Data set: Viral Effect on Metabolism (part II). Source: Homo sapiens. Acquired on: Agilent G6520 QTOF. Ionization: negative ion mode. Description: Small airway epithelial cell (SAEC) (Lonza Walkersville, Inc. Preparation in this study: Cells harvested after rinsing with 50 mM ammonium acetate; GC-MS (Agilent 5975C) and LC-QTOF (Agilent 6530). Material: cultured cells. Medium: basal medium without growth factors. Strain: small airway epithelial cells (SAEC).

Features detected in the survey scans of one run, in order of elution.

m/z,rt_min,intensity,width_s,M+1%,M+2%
287.046,29.80,2.0e3,29,-,-
372.112,29.82,1.8e3,105,-,-
347.204,29.83,1.6e3,7,-,-
195.043,29.87,1.8e3,25,-,-
327.016,29.88,2.3e3,47,-,-
599.376,29.90,1.8e3,58,-,-
268.150,29.92,1.6e3,7,-,-
555.212,29.93,1.9e3,9,-,-
176.931,29.93,1.7e3,12,-,-
156.951,29.95,2.9e3,24,-,-
194.059,29.97,2.1e3,159,-,-
504.235,29.98,2.2e3,66,-,-
435.279,29.98,2.1e3,24,-,-
462.282,29.98,1.7e3,25,-,-
609.363,30.00,1.8e3,49,-,-
494.970,30.00,1.8e3,180,-,-
337.232,30.02,1.8e3,12,-,-
315.248,30.03,1.6e3,14,-,-
391.237,30.05,1.8e3,12,-,-
345.088,30.07,2.0e3,17,-,-
555.200,30.07,1.9e3,12,-,-
339.200,30.07,1.9e3,65,-,-
287.046,30.08,1.6e3,22,-,-
263.105,30.10,2.4e3,53,-,-
327.019,30.10,2.0e3,13,-,-
156.955,30.10,1.8e3,6,-,-
183.009,30.13,1.8e3,19,-,-
307.015,30.15,2.2e3,11,-,-
277.055,30.15,2.0e3,56,-,-
460.292,30.15,1.6e3,17,-,-
555.218,30.17,1.6e3,6,-,-
383.122,30.22,2.2e3,14,-,-
176.931,30.22,1.7e3,53,-,-
254.075,30.23,2.0e3,38,-,-
195.041,30.23,2.0e3,34,-,-
315.251,30.23,1.7e3,71,-,-
156.951,30.27,2.7e3,23,-,-
334.146,30.27,2.7e3,278,-,-
339.195,30.27,1.7e3,6,-,-
462.280,30.27,1.6e3,35,-,-
383.126,30.30,2.2e3,15,-,-
279.137,30.30,1.7e3,77,-,-
178.047,30.32,1.6e3,38,-,-
417.264,30.33,1.7e3,22,-,-
307.020,30.37,1.9e3,16,-,-
372.113,30.37,1.6e3,24,-,-
287.101,30.43,2.4e3,103,-,-
366.109,30.43,1.6e3,24,-,-
460.296,30.43,1.6e3,9,-,-
178.986,30.45,1.7e3,126,-,-
383.122,30.48,2.1e3,52,-,-
183.009,30.52,1.7e3,15,-,-
345.093,30.53,2.2e3,8,-,-
134.975,30.53,1.7e3,87,-,-
377.191,30.57,2.1e3,43,-,-
474.280,30.57,1.7e3,93,-,-
297.154,30.60,3.2e3,235,-,-
156.952,30.62,2.6e3,28,-,-
449.285,30.62,2.0e3,87,-,-
307.161,30.62,1.6e3,51,-,-
257.049,30.62,1.6e3,61,-,-
372.112,30.63,1.8e3,78,-,-
417.267,30.63,1.6e3,15,-,-
397.138,30.65,2.3e3,48,-,-
599.375,30.65,1.7e3,54,-,-
157.033,30.68,1.6e3,91,-,-
248.059,30.70,2.3e3,54,-,-
178.984,30.70,1.6e3,9,-,-
195.044,30.72,1.7e3,7,-,-
285.197,30.73,1.8e3,8,-,-
115.078,30.73,1.6e3,77,-,-
307.017,30.75,2.0e3,9,-,-
327.017,30.77,2.3e3,56,-,-
446.275,30.77,1.8e3,43,-,-
210.920,30.77,1.7e3,36,-,-
341.029,30.78,2.0e3,129,-,-
291.104,30.82,2.8e3,10,-,-
263.045,30.83,3.5e3,67,-,-
337.234,30.83,1.8e3,54,-,-
195.040,30.85,1.9e3,16,-,-
263.105,30.88,2.2e3,17,-,-
391.238,30.90,1.8e3,19,-,-
417.261,30.90,1.6e3,15,-,-
307.019,30.92,2.2e3,73,-,-
444.973,30.92,2.2e3,115,-,-
268.153,30.92,1.8e3,61,-,-
489.299,30.93,1.7e3,49,-,-
435.275,30.95,1.7e3,24,-,-
344.994,30.98,2.4e3,13,-,-
248.058,30.98,2.1e3,16,-,-
609.360,30.98,1.6e3,19,-,-
463.289,31.00,1.6e3,18,-,-
176.931,31.00,1.6e3,31,-,-
434.293,31.03,2.3e3,20,-,-
291.105,31.05,3.0e3,13,-,-
248.061,31.05,2.1e3,9,-,-
609.365,31.05,1.6e3,25,-,-
268.151,31.07,1.6e3,26,-,-
277.059,31.07,1.6e3,8,-,-
459.308,31.08,2.3e3,106,-,-
269.243,31.08,2.2e3,27,-,-
366.054,31.08,2.1e3,358,-,-
178.047,31.08,1.6e3,42,-,-
263.101,31.10,1.9e3,8,-,-
234.051,31.13,2.7e3,155,-,-
555.207,31.13,2.0e3,29,-,-
195.038,31.13,1.9e3,8,-,-
285.260,31.13,1.7e3,26,-,-
194.984,31.15,1.8e3,15,-,-
183.010,31.17,1.9e3,80,-,-
555.200,31.17,1.7e3,19,-,-
277.055,31.18,1.7e3,46,-,-
435.269,31.18,1.6e3,10,-,-
307.161,31.20,1.7e3,48,-,-
287.047,31.22,1.8e3,44,-,-
475.294,31.23,1.9e3,7,-,-
244.988,31.23,1.6e3,55,-,-
156.951,31.25,2.5e3,39,-,-
504.234,31.25,1.9e3,34,-,-
391.238,31.27,1.9e3,26,-,-
418.254,31.28,1.7e3,9,-,-
443.087,31.30,1.7e3,19,-,-
352.088,31.32,1.9e3,31,-,-
279.134,31.32,1.6e3,42,-,-
257.046,31.32,1.6e3,26,-,-
263.045,31.33,3.5e3,38,-,-
555.210,31.33,1.9e3,8,-,-
195.042,31.33,1.8e3,36,-,-
327.018,31.35,1.9e3,17,-,-
327.015,31.37,1.9e3,15,-,-
390.250,31.37,1.9e3,51,-,-
344.998,31.38,2.3e3,24,-,-
268.155,31.40,1.7e3,11,-,-
289.121,31.42,1.6e3,27,-,-
145.035,31.42,1.6e3,145,-,-
120.035,31.43,4.0e3,248,-,-
430.975,31.43,1.7e3,139,-,-
504.237,31.45,2.0e3,45,-,-
339.198,31.47,2.2e3,115,-,-
418.250,31.48,2.1e3,97,-,-
337.233,31.48,1.8e3,16,-,-
257.048,31.50,1.6e3,45,-,-
248.058,31.52,2.3e3,34,-,-
289.078,31.53,1.7e3,10,-,-
377.189,31.55,1.9e3,52,-,-
1041.042,31.55,1.8e3,177,-,-
555.201,31.55,1.7e3,42,-,-
439.114,31.57,2.1e3,41,-,-
287.102,31.58,2.2e3,36,-,-
291.104,31.62,2.9e3,26,-,-
258.923,31.63,2.0e3,60,-,-
462.281,31.65,1.7e3,18,-,-
237.099,31.67,1.6e3,15,-,-
236.050,31.68,2.0e3,213,-,-
434.283,31.68,1.8e3,39,-,-
582.365,31.72,1.6e3,54,-,-
196.996,31.73,2.7e3,12,-,-
446.270,31.75,1.7e3,25,-,-
417.264,31.77,1.6e3,13,-,-
327.017,31.82,2.3e3,97,-,-
473.284,31.82,1.9e3,33,-,-
315.252,31.82,1.6e3,32,-,-
325.024,31.83,4.5e3,116,-,-
555.210,31.83,1.7e3,11,-,-
263.045,31.85,3.4e3,25,-,-
156.951,31.85,1.9e3,12,-,-
263.103,31.90,2.0e3,39,-,-
195.045,31.90,1.7e3,11,-,-
269.246,31.92,2.3e3,85,-,-
289.075,31.92,1.6e3,10,-,-
186.976,31.93,2.2e3,54,-,-
344.995,31.95,1.9e3,25,-,-
391.238,31.95,1.8e3,44,-,-
449.283,32.00,1.8e3,29,43,-
369.100,32.02,1.8e3,10,-,-
156.951,32.05,2.0e3,7,-,-
461.295,32.08,2.2e3,7,-,-
195.041,32.08,1.8e3,31,-,-
261.125,32.08,1.6e3,11,-,-
257.050,32.10,1.8e3,5,-,-
291.103,32.17,3.0e3,90,-,-
473.285,32.17,2.0e3,123,-,-
341.028,32.17,1.7e3,54,-,-
397.138,32.18,2.3e3,77,-,-
287.102,32.18,2.2e3,13,-,-
369.105,32.18,1.8e3,13,-,-
279.135,32.18,1.7e3,10,-,-
145.035,32.18,1.6e3,30,-,-
443.089,32.18,1.6e3,38,-,-
383.122,32.20,2.2e3,77,38,-
461.291,32.25,1.9e3,28,-,-
504.235,32.25,1.8e3,41,-,-
463.283,32.25,1.6e3,14,-,-
248.059,32.28,2.4e3,54,-,-
447.274,32.32,2.3e3,150,-,-
377.186,32.32,1.6e3,7,-,-
194.987,32.35,1.9e3,115,-,-
366.106,32.35,1.7e3,16,-,-
352.090,32.37,1.7e3,43,-,-
307.159,32.38,1.6e3,12,-,-
344.998,32.42,2.0e3,11,-,-
258.922,32.42,1.8e3,128,-,-
287.047,32.42,1.6e3,22,-,-
397.138,32.43,2.4e3,115,40,-
156.951,32.45,2.2e3,38,-,-
372.112,32.45,1.8e3,35,-,-
443.091,32.45,1.5e3,74,-,-
339.197,32.47,2.2e3,42,-,-
263.045,32.50,3.4e3,43,-,-
263.104,32.50,2.4e3,78,-,-
439.113,32.50,2.2e3,123,39,-
195.044,32.52,1.9e3,15,-,-
383.127,32.52,1.9e3,8,-,-
337.234,32.53,2.0e3,102,-,-
269.243,32.53,1.8e3,20,-,-
195.040,32.53,1.7e3,14,-,-
268.151,32.58,1.8e3,102,-,-
475.299,32.58,1.8e3,32,-,-
223.030,32.60,1.6e3,19,-,-
434.284,32.62,1.7e3,9,-,-
446.273,32.63,1.6e3,55,-,-
230.991,32.68,3.9e3,7,-,-
352.089,32.68,1.8e3,46,-,-
372.108,32.70,1.9e3,9,-,-
377.188,32.70,1.8e3,27,-,-
418.249,32.72,1.9e3,14,-,-
210.917,32.72,1.7e3,15,-,-
254.024,32.75,1.9e3,91,-,-
269.242,32.75,1.8e3,22,-,-
307.160,32.75,1.7e3,29,-,-
157.033,32.75,1.6e3,45,-,-
237.093,32.78,1.6e3,15,-,-
318.149,32.80,2.3e3,117,-,-
449.284,32.82,1.6e3,33,-,-
194.985,32.83,1.8e3,12,-,-
341.027,32.85,2.0e3,30,-,-
254.076,32.87,2.0e3,151,-,-
265.029,32.87,1.6e3,24,-,-
383.122,32.88,2.1e3,86,-,-
230.991,32.90,3.8e3,11,-,-
504.235,32.90,1.8e3,15,-,-
289.122,32.90,1.6e3,25,-,-
352.094,32.92,1.7e3,8,-,-
210.921,32.93,1.6e3,14,-,-
369.102,32.97,1.9e3,43,-,-
183.012,32.97,1.8e3,12,-,-
312.173,32.97,1.6e3,141,-,-
196.998,32.98,2.9e3,167,-,-
459.309,33.00,1.8e3,20,-,-
236.049,33.03,1.7e3,73,-,-
434.290,33.03,1.7e3,29,-,-
383.127,33.03,1.7e3,7,-,-
186.976,33.08,2.1e3,80,-,-
372.111,33.08,1.8e3,40,-,-
555.203,33.08,1.7e3,34,-,-
254.075,33.10,1.6e3,28,-,-
230.993,33.12,4.4e3,20,-,-
269.245,33.15,2.1e3,37,-,-
504.236,33.22,1.9e3,22,-,-
459.305,33.23,1.7e3,20,-,-
461.293,33.25,2.0e3,45,-,-
391.238,33.27,1.8e3,72,-,-
434.288,33.28,1.6e3,13,-,-
287.102,33.30,2.5e3,82,-,-
327.015,33.30,2.0e3,8,-,-
156.953,33.30,1.9e3,33,-,-
339.199,33.32,2.0e3,19,-,-
383.128,33.32,1.7e3,6,-,-
372.108,33.35,1.7e3,9,-,-
461.288,33.37,2.0e3,12,-,-
418.250,33.37,2.0e3,84,-,-
215.036,33.40,2.7e3,17,-,-
459.308,33.40,1.8e3,29,-,-
446.272,33.40,1.6e3,59,-,-
254.023,33.43,1.6e3,7,-,-
377.190,33.48,1.7e3,41,-,-
258.925,33.48,1.7e3,6,-,-
254.078,33.48,1.6e3,15,-,-
263.102,33.52,2.0e3,23,-,-
138.944,33.53,1.6e3,10,-,-
236.049,33.58,1.8e3,40,-,-
289.121,33.62,1.6e3,30,-,-
345.090,33.65,2.3e3,222,-,-
361.190,33.67,1.9e3,96,-,-
156.954,33.67,1.8e3,14,-,-
352.089,33.72,1.8e3,43,-,-
222.036,33.72,1.7e3,7,-,-
372.111,33.73,2.2e3,76,-,-
339.198,33.73,1.8e3,46,-,-
369.104,33.73,1.7e3,38,-,-
263.045,33.75,3.6e3,74,-,-
287.046,33.78,1.6e3,17,-,-
261.127,33.80,1.8e3,66,-,-
345.000,33.82,2.0e3,62,-,-
366.107,33.83,1.7e3,32,-,-
390.247,33.83,1.6e3,9,-,-
248.057,33.85,2.4e3,84,-,-
289.075,33.85,1.7e3,32,-,-
449.283,33.85,1.6e3,43,-,-
195.044,33.87,1.8e3,9,-,-
344.995,33.88,1.8e3,39,-,-
555.201,33.90,1.6e3,33,-,-
254.025,33.92,1.8e3,25,-,-
459.306,33.93,2.0e3,19,-,-
475.302,33.93,1.7e3,10,-,-
391.235,33.95,1.7e3,10,-,-
439.116,33.97,1.7e3,16,-,-
248.054,33.98,2.5e3,11,-,-
269.245,33.98,2.5e3,18,-,-
222.036,34.00,2.0e3,9,-,-
344.999,34.02,2.1e3,17,-,-
301.072,34.10,1.7e3,11,-,-
285.263,34.10,1.6e3,13,-,-
263.104,34.12,2.0e3,26,-,-
156.952,34.15,1.6e3,13,-,-
210.919,34.15,1.6e3,19,-,-
291.103,34.17,3.2e3,65,-,-
383.120,34.17,1.8e3,6,-,-
287.046,34.17,1.7e3,32,-,-
289.075,34.17,1.7e3,9,-,-
434.287,34.18,1.8e3,8,-,-
307.159,34.18,1.7e3,19,-,-
337.234,34.23,2.1e3,67,-,-
195.045,34.25,1.7e3,19,-,-
315.249,34.28,1.7e3,10,-,-
475.295,34.28,1.6e3,72,-,-
263.105,34.32,2.5e3,32,-,-
307.018,34.32,2.4e3,154,-,-
289.073,34.42,1.8e3,6,-,-
494.970,34.43,2.0e3,217,-,-
195.041,34.43,1.8e3,12,-,-
297.031,34.43,1.6e3,8,-,-
248.056,34.45,2.6e3,30,-,-
186.976,34.45,2.0e3,25,-,-
383.119,34.45,1.8e3,10,-,-
341.027,34.48,2.0e3,59,-,-
434.289,34.48,1.7e3,7,-,-
377.189,34.50,1.8e3,31,-,-
268.151,34.57,1.8e3,116,-,-
555.199,34.57,1.6e3,11,-,-
269.244,34.58,2.4e3,20,-,-
195.043,34.58,1.8e3,17,-,-
261.126,34.58,1.8e3,29,-,-
156.951,34.60,1.8e3,19,-,-
475.302,34.63,1.7e3,5,-,-
391.239,34.67,1.6e3,12,-,-
352.090,34.72,1.8e3,34,-,-
230.992,34.73,4.6e3,63,-,-
434.282,34.73,1.6e3,11,-,-
312.990,34.75,1.9e3,24,-,-
145.034,34.78,1.7e3,56,-,-
269.242,34.83,1.7e3,9,-,-
337.233,34.85,1.9e3,35,-,-
156.953,34.88,1.9e3,14,-,-
301.073,34.93,1.7e3,8,-,-
